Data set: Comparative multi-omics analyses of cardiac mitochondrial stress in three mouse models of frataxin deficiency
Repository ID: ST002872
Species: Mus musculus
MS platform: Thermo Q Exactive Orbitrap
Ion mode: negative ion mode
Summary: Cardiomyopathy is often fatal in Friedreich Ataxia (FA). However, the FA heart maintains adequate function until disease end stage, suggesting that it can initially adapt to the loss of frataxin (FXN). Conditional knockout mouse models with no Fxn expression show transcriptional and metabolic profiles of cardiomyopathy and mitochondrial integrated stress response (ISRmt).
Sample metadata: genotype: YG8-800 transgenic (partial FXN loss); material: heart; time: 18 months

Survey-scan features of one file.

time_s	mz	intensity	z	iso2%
651	208.934	3.4e6	-	-
651	540.053	3.1e6	1	-
651	161.057	2.2e6	1	-
651	576.030	1.8e6	1	36
651	210.931	1.4e6	-	-
651	225.099	9.8e5	1	-
651	154.062	8.6e5	1	-
651	662.603	3.7e5	-	-
651	130.062	3.5e5	-	-
652	377.085	4.8e6	1	32
652	698.078	4.7e6	1	35
652	98.967	2.0e6	-	-
652	211.001	6.5e5	-	-
652	993.655	5.6e5	2	-
652	148.061	4.5e5	-	-
652	92.928	3.9e5	-	-
652	246.057	3.6e5	-	-
652	209.934	3.6e5	-	-
653	214.048	5.6e6	1	1
654	104.035	2.2e7	1	1
654	195.051	2.6e6	1	-
654	88.004	1.0e6	-	-
654	117.019	5.7e5	-	-
654	140.012	5.1e5	-	-
656	165.040	3.1e6	1	-
656	210.065	1.4e6	1	37
657	89.024	1.4e7	-	-
657	129.019	3.5e6	1	-
657	87.009	7.9e5	1	-
657	112.999	3.7e5	-	-
657	78.919	3.4e5	-	-
658	134.895	1.4e6	-	-
658	80.917	4.0e5	-	-
659	174.088	7.9e6	1	1
659	75.009	9.3e5	-	-
659	256.012	4.3e5	-	-
659	254.015	4.3e5	-	-
660	131.082	2.0e6	1	-
660	424.033	6.2e5	1	-
660	305.045	4.4e5	-	-
660	404.014	4.1e5	-	-
660	471.070	3.6e5	1	-
662	521.151	7.3e5	1	-
663	155.002	1.1e6	-	-
668	538.083	8.3e5	1	-
668	664.118	4.4e5	1	-
669	77.016	4.7e5	-	-
670	346.056	1.2e8	1	2
670	693.118	1.1e7	1	5
670	633.123	8.6e5	1	7
670	86.516	3.6e5	-	-
670	78.958	3.3e5	-	-
671	286.060	4.6e6	1	4
671	428.058	4.6e5	1	-
671	299.038	4.4e5	-	-
672	529.122	6.5e5	1	7
672	420.549	4.5e5	2	-
673	242.080	4.4e6	1	1
673	168.043	1.9e6	1	-
675	134.047	8.5e5	1	-
675	112.986	6.3e5	-	-
675	116.072	4.9e5	-	-
678	155.002	1.1e6	-	-
680	653.139	2.2e6	1	7
683	306.076	3.0e7	1	4
683	324.094	1.2e6	1	3
683	613.160	6.7e5	1	10
684	431.091	4.2e5	1	8
687	195.051	1.9e6	1	-
687	328.058	5.9e5	1	-
689	102.056	4.4e6	1	-
689	112.052	5.7e5	-	-
690	88.004	7.6e5	-	-
692	146.046	2.4e8	1	1
692	128.035	1.1e7	1	1
692	147.043	8.5e5	-	-
693	315.081	3.3e6	1	2
693	337.063	5.1e5	1	-
693	293.099	4.4e5	1	-
694	146.092	5.5e5	-	-
694	416.141	3.8e5	-	-
694	168.028	3.5e5	-	-
695	196.028	7.6e6	1	5
695	112.999	3.6e5	-	-
696	124.007	1.2e6	-	-
696	75.009	8.4e5	-	-
696	115.040	3.4e5	-	-
697	229.083	6.3e5	1	-
697	112.052	5.2e5	-	-
699	272.054	8.5e5	1	-
699	145.014	4.7e5	-	-
700	301.065	4.6e5	1	-
700	766.107	4.4e5	-	-
700	160.061	3.6e5	-	-
701	382.550	1.6e6	2	-
704	218.067	4.1e5	1	-
705	88.040	7.9e5	1	-
705	115.004	6.8e5	1	-
706	132.030	5.7e7	1	1
706	133.033	2.6e6	1	-
706	165.019	1.3e6	1	-
706	287.050	1.3e6	1	-
706	121.029	6.4e5	1	-
709	110.985	1.8e6	-	-
709	155.002	1.0e6	-	-
710	188.962	5.7e5	-	-
710	231.062	3.3e5	-	-
711	243.027	3.8e5	1	-
712	89.024	5.7e6	-	-
712	188.056	5.8e5	1	-
714	273.038	1.1e7	1	2
714	239.077	4.7e6	1	2
714	179.056	3.0e6	1	1
714	141.017	2.2e6	-	-
715	155.002	9.5e5	-	-
715	215.033	7.8e5	1	35
715	194.906	4.3e5	-	-
716	89.024	6.0e6	-	-
716	161.045	6.6e5	1	-
717	324.087	4.9e5	1	-
717	204.051	3.6e5	1	-
719	248.984	1.0e6	-	-
719	445.052	8.8e5	1	-
719	326.961	3.5e5	-	-
723	402.986	1.5e6	1	-
723	365.002	4.0e5	1	-
723	253.009	3.7e5	-	-
723	78.959	3.5e5	-	-
724	537.015	4.4e5	-	-
725	140.012	2.6e6	-	-
725	270.932	9.9e5	-	-
725	366.965	3.3e5	1	-
726	171.006	5.2e7	1	1
726	343.020	3.1e7	1	3
726	515.033	2.2e6	1	5
726	78.959	4.7e5	-	-
726	538.979	4.7e5	1	-
726	175.025	4.1e5	1	-
727	229.012	1.1e6	1	3
727	401.025	7.6e5	1	4
731	363.033	2.6e6	1	3
732	558.064	3.7e6	1	4
732	381.044	1.6e6	1	-
734	174.041	9.9e6	1	1
734	130.051	4.7e5	-	-
735	495.042	9.9e5	1	-
736	88.040	3.5e5	-	-
736	218.030	3.4e5	-	-
739	210.028	4.7e5	-	-
739	111.009	4.2e5	-	-
740	323.028	4.7e6	1	2
740	515.055	7.9e5	1	5
740	533.066	4.5e5	1	7
740	750.058	4.0e5	1	-
741	303.032	1.4e6	1	8
742	135.030	9.7e5	1	-
744	426.022	2.8e7	1	2
744	298.024	5.6e5	1	-
744	316.034	4.1e5	1	-
745	191.020	6.7e6	1	2
745	209.030	2.2e6	-	-
745	401.057	1.1e6	1	4
745	853.051	1.1e6	1	8
745	383.047	7.6e5	1	4
745	243.027	6.3e5	1	-
745	419.068	6.3e5	1	4
745	448.004	4.7e5	-	-
746	129.019	3.6e6	1	1
746	87.009	8.7e5	-	-
746	239.034	7.0e5	1	4
746	111.009	5.2e5	1	-
746	361.018	3.8e5	1	-
747	333.059	3.4e5	1	-
749	606.074	4.8e6	1	5
749	302.533	3.4e5	-	-
750	445.053	1.1e6	1	3
750	155.002	9.3e5	-	-
754	151.015	1.3e6	-	-
755	224.023	1.6e7	1	4
755	124.007	1.0e6	-	-
755	523.999	6.7e5	1	-
755	307.007	4.7e5	1	-
756	96.969	2.0e7	-	-
756	347.040	2.4e6	1	2
756	78.959	1.8e6	-	-
756	322.000	1.8e6	1	4
756	73.029	7.3e5	-	-
756	288.997	6.6e5	1	-
756	229.012	4.7e5	1	-
757	445.017	7.4e5	1	-
757	268.983	3.3e5	-	-
760	117.019	5.1e7	1	1
760	99.009	7.8e5	1	-
760	75.009	7.2e5	-	-
760	488.877	4.5e5	-	-
760	116.072	4.4e5	-	-
760	115.040	3.4e5	-	-
761	96.969	5.1e7	1	1
761	194.946	5.0e7	1	2
761	176.936	1.5e7	1	1
